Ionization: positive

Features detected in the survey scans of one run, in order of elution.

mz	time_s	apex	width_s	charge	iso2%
452.241	694	4.5e1	7	-	-
182.981	694	3.6e1	5	-	-
546.366	694	1.6e1	5	-	-
128.951	695	3.5e1	23	-	-
243.207	695	1.1e1	4	-	-
125.968	695	1.1e1	7	-	-
532.337	695	3.8e1	6	-	-
571.237	695	1.9e1	3	-	-
145.954	695	1.7e1	6	-	-
112.966	695	1.5e1	6	-	-
529.255	695	1.3e1	4	-	-
286.123	695	1.2e1	4	-	-
143.959	696	4.1e1	16	-	-
158.001	696	1.3e1	9	-	-
568.234	698	3.9e1	5	-	-
580.301	698	2.6e1	4	-	-
497.300	698	2.2e1	6	-	-
571.226	698	1.5e1	5	-	-
242.889	698	1.2e1	2	-	-
261.222	699	5.9e1	6	1	-
532.346	699	5.2e1	8	-	-
633.188	699	2.0e1	3	-	-
538.295	699	1.7e1	4	-	-
201.006	699	1.5e1	4	-	-
262.219	699	1.3e1	3	-	-
241.887	700	3.8e1	5	-	-
184.987	700	3.4e1	5	-	-
598.305	700	1.0e1	5	-	-
169.978	701	1.6e1	4	-	-
282.920	702	1.4e1	5	-	-
243.882	703	1.7e1	4	-	-
185.983	703	1.1e1	4	-	-
597.296	703	4.1e1	7	1	-
597.305	704	5.1e1	8	-	-
182.980	705	4.9e1	9	-	-
130.964	705	2.6e1	11	-	-
353.161	705	1.1e1	4	-	-
115.967	706	3.4e1	7	-	-
165.987	706	2.2e1	15	-	-
184.983	706	4.3e1	18	-	-
139.986	707	5.8e1	13	-	-
117.959	709	1.7e1	7	-	-
335.153	709	1.7e1	6	-	-
115.962	710	3.2e1	5	-	-
100.012	710	1.7e1	11	-	-
101.069	710	1.7e1	9	-	-
125.963	710	1.2e1	5	-	-
144.981	710	1.0e1	4	-	-
111.519	710	3.9e1	22	-	-
241.883	711	4.4e1	16	1	-
223.988	711	2.1e1	5	-	-
159.964	712	1.3e1	5	-	-
171.989	712	1.0e1	3	-	-
112.517	712	2.7e1	25	-	-
243.883	713	2.3e1	4	-	-
110.518	713	1.3e1	3	-	-
489.253	713	3.1e1	5	-	-
111.977	713	1.9e1	9	-	-
156.994	713	1.3e1	3	-	-
138.968	713	1.1e1	5	-	-
128.950	714	3.2e1	4	-	-
137.971	714	1.7e1	5	-	-
489.264	715	3.9e1	5	-	-
115.965	716	4.2e1	24	-	-
137.976	716	1.7e1	5	-	-
113.015	716	2.9e1	17	-	-
112.957	716	1.3e1	6	-	-
507.273	717	2.3e1	6	-	-
201.009	717	1.3e1	3	-	-
102.090	717	1.3e1	7	-	-
101.007	717	1.2e1	6	-	-
111.521	718	4.4e1	11	-	-
616.458	718	3.3e1	6	-	-
511.384	718	1.3e1	4	-	-
617.446	718	1.2e1	3	-	-
313.902	718	1.1e1	4	-	-
128.949	719	3.1e1	8	-	-
314.244	719	1.6e1	4	-	-
577.392	720	2.3e1	9	-	-
322.295	720	2.2e1	4	-	-
101.508	720	1.3e1	11	-	-
128.952	720	3.4e1	17	-	-
153.983	720	1.3e1	4	-	-
242.887	720	1.3e1	4	-	-
243.886	721	2.6e1	6	-	-
459.327	721	3.2e1	9	-	-
130.963	721	2.6e1	6	-	-
337.291	721	2.1e1	4	-	-
489.339	722	6.0e1	7	-	-
186.962	722	4.4e1	6	-	-
397.334	722	2.7e1	3	-	-
542.427	722	2.5e1	5	-	-
112.514	722	2.1e1	7	-	-
159.960	722	1.0e1	11	-	-
282.909	723	1.2e1	5	-	-
313.238	723	5.3e1	4	-	-
143.957	723	4.5e1	4	-	-
467.362	723	4.3e1	6	-	-
512.407	723	2.6e1	3	-	-
425.359	723	2.6e1	7	-	-
107.071	723	1.1e1	7	-	-
468.379	724	5.6e1	5	-	-
158.963	724	5.3e1	6	-	-
498.397	724	5.4e1	8	-	-
110.018	725	5.7e1	50	-	-
358.269	725	3.8e1	7	-	-
349.300	725	3.6e1	6	-	-
140.951	726	1.7e1	10	-	-
352.305	726	3.2e1	8	-	-
125.967	726	2.1e1	6	-	-
101.073	726	1.3e1	4	-	-
144.984	727	1.8e1	3	-	-
241.887	727	3.8e1	4	-	-
393.316	727	3.6e1	8	-	-
243.887	727	2.6e1	3	-	-
201.002	727	1.5e1	5	-	-
142.988	728	1.7e1	6	-	-
262.147	728	1.7e1	6	-	-
436.281	728	1.6e1	4	-	-
110.519	728	1.2e1	6	-	-
297.135	729	1.1e1	5	-	-
371.276	730	4.1e1	20	-	-
243.881	730	2.5e1	3	-	-
262.142	730	2.4e1	7	-	-
140.956	730	1.8e1	3	-	-
245.883	730	1.6e1	4	-	-
500.328	731	2.9e1	6	-	-
433.245	731	1.5e1	3	-	-
396.103	731	1.0e1	7	-	-
125.964	731	1.4e1	5	-	-
579.283	732	4.6e1	2	-	-
349.297	732	4.5e1	7	-	-
421.228	732	4.3e1	7	-	-
394.351	732	3.1e1	5	-	-
597.300	732	2.2e1	7	-	-
350.320	732	1.6e1	7	-	-
421.235	732	4.6e1	7	-	-
498.350	732	4.3e1	5	-	-
241.886	733	3.8e1	5	-	-
444.319	733	3.6e1	4	-	-
350.312	733	2.5e1	5	-	-
101.070	733	1.5e1	5	-	-
458.340	733	1.4e1	3	-	-
111.977	733	1.3e1	4	-	-
595.250	733	1.2e1	5	-	-
394.342	734	2.0e1	5	-	-
305.270	734	1.8e1	6	-	-
459.316	734	1.7e1	6	-	-
102.090	734	1.1e1	9	-	-
159.965	734	1.0e1	5	-	-
480.302	734	1.1e1	4	-	-
493.314	734	1.0e1	9	-	-
100.011	735	2.2e1	16	-	-
580.289	735	1.6e1	5	-	-
156.993	735	2.1e1	3	-	-
488.360	735	1.7e1	6	-	-
112.973	737	1.0e1	6	-	-
111.980	737	1.0e1	4	-	-
128.953	738	3.0e1	8	-	-
137.966	738	1.5e1	4	-	-
130.967	739	1.8e1	12	-	-
184.983	739	5.5e1	3	-	-
158.004	739	1.4e1	4	-	-
142.989	740	1.6e1	5	-	-
110.520	740	1.2e1	3	-	-
496.343	740	1.2e1	3	-	-
394.343	741	1.1e1	4	-	-
101.068	741	1.1e1	6	-	-
112.961	742	1.1e1	5	-	-
335.261	742	3.6e1	8	-	-
335.265	743	3.8e1	8	-	-
102.093	743	1.3e1	15	-	-
143.959	744	5.1e1	24	-	-
165.985	744	3.0e1	17	-	-
117.963	744	1.5e1	5	-	-
156.987	744	1.5e1	4	-	-
186.978	746	2.8e1	2	-	-
145.951	746	2.3e1	4	-	-
154.973	747	3.5e1	3	-	-
128.955	747	2.8e1	3	-	-
480.306	747	2.1e1	7	-	-
184.985	748	6.0e1	33	-	-
142.990	748	1.8e1	8	-	-
182.967	748	4.5e1	5	-	-
243.887	748	2.8e1	4	-	-
201.005	748	1.1e1	4	-	-
366.365	749	1.7e1	7	-	-
517.377	749	1.6e1	5	-	-
244.885	749	1.3e1	5	-	-
241.882	750	3.9e1	4	-	-
556.436	750	1.9e1	3	-	-
274.857	750	1.0e1	10	-	-
561.396	750	1.0e1	3	-	-
223.986	752	2.7e1	12	-	-
513.418	753	1.2e1	10	-	-
169.978	753	1.1e1	7	-	-
165.987	754	3.6e1	6	-	-
128.949	754	1.9e1	4	-	-
159.964	754	1.2e1	5	-	-
513.426	755	1.7e1	9	-	-
